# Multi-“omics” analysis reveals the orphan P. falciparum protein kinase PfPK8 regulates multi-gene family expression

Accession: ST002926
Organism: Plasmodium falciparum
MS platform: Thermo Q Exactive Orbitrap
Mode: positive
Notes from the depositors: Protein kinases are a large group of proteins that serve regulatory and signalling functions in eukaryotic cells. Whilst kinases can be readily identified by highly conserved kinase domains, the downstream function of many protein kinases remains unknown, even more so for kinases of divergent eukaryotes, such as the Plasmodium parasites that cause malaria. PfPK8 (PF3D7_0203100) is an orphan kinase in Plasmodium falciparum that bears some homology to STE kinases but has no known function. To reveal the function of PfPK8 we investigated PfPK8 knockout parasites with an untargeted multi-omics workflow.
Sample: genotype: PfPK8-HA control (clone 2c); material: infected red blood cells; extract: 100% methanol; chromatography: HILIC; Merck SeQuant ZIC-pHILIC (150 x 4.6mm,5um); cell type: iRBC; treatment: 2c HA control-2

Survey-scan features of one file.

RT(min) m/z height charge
15.18 133.061 2.4e7 1
15.18 349.054 2.8e6 1
15.22 276.155 2.1e6 1
15.25 485.199 1.0e7 1
15.25 244.165 1.0e7 1
15.26 288.155 2.2e6 1
15.30 87.044 1.6e6 -
15.33 105.074 1.4e6 -
15.38 104.071 3.9e7 -
15.38 87.044 2.4e6 1
15.49 248.088 1.5e6 1
15.56 122.081 1.3e7 1
15.56 216.063 1.6e6 1
15.60 319.072 4.1e6 1
15.60 98.984 1.9e6 -
15.62 196.961 2.5e6 -
15.62 324.059 1.6e6 1
15.70 106.050 1.2e7 1
15.78 142.026 1.4e7 1
15.80 283.045 7.3e6 1
15.80 424.064 2.3e6 1
15.80 418.204 1.8e6 1
15.81 308.091 2.6e6 1
16.01 584.089 1.6e6 1
16.13 447.067 5.3e6 1
16.14 241.031 3.1e6 1
16.17 186.016 1.4e6 1
16.22 251.629 2.0e6 2
16.24 389.132 3.9e6 1
16.28 191.066 1.6e6 1
16.33 262.140 4.4e6 1
16.33 284.172 2.0e6 1
16.34 177.051 5.2e6 1
16.34 134.045 1.9e6 1
16.45 364.065 3.7e6 1
16.49 399.144 1.1e7 1
16.49 744.082 2.3e6 1
16.49 277.103 2.1e6 1
16.58 374.155 9.9e6 1
16.73 204.134 1.6e6 1
16.80 427.095 4.3e6 1
16.91 263.087 1.8e6 -
16.95 203.053 3.2e6 1
16.97 261.037 1.7e6 1
17.00 198.097 9.5e6 1
17.00 383.116 2.0e6 1
17.05 249.072 2.6e6 1
17.07 219.134 1.7e6 1
17.15 613.159 7.8e6 1
17.15 307.083 2.8e6 2
17.15 711.126 1.6e6 1
18.89 131.118 3.9e6 1
19.68 104.107 3.6e7 1
20.00 265.112 6.8e6 1
21.12 357.249 2.2e6 1
21.14 309.165 2.6e6 1
21.26 203.150 1.9e6 1
21.45 189.160 1.1e7 1
21.98 133.097 3.4e6 1
22.69 147.113 3.6e7 1
22.69 130.086 5.8e6 1
22.69 293.218 2.2e6 1
22.69 169.095 2.1e6 1
23.67 175.119 5.4e7 1
26.21 296.918 9.8e6 1
26.21 526.883 6.2e6 1
26.21 380.900 6.0e6 1
26.21 358.918 3.1e6 1
26.21 212.936 2.6e6 -
26.21 610.865 2.5e6 1
26.21 694.848 2.3e6 1
26.21 778.830 1.8e6 1
26.22 128.953 5.9e7 1
26.22 168.946 2.2e7 1
26.22 234.918 2.2e7 1
26.22 340.882 1.0e7 1
26.22 318.900 9.9e6 -
26.22 446.846 5.3e6 1
26.22 402.882 5.2e6 1
26.22 380.874 5.1e6 1
26.22 464.883 4.6e6 1
26.22 548.865 4.4e6 1
26.22 252.928 3.7e6 1
26.22 486.865 3.5e6 1
26.22 716.829 3.4e6 1
26.22 424.864 2.8e6 -
26.22 800.812 2.6e6 1
26.22 570.847 2.6e6 1
26.22 884.794 1.9e6 1
26.22 552.809 1.7e6 1
26.22 508.846 1.5e6 -
26.24 274.910 1.2e7 1
26.24 632.847 4.1e6 1
26.24 274.934 1.9e6 -
26.24 654.829 1.9e6 1
26.24 442.901 1.4e6 1
26.24 674.838 1.3e6 1
26.95 176.875 1.3e7 1
26.95 276.831 1.7e6 1
26.97 94.930 5.1e6 -
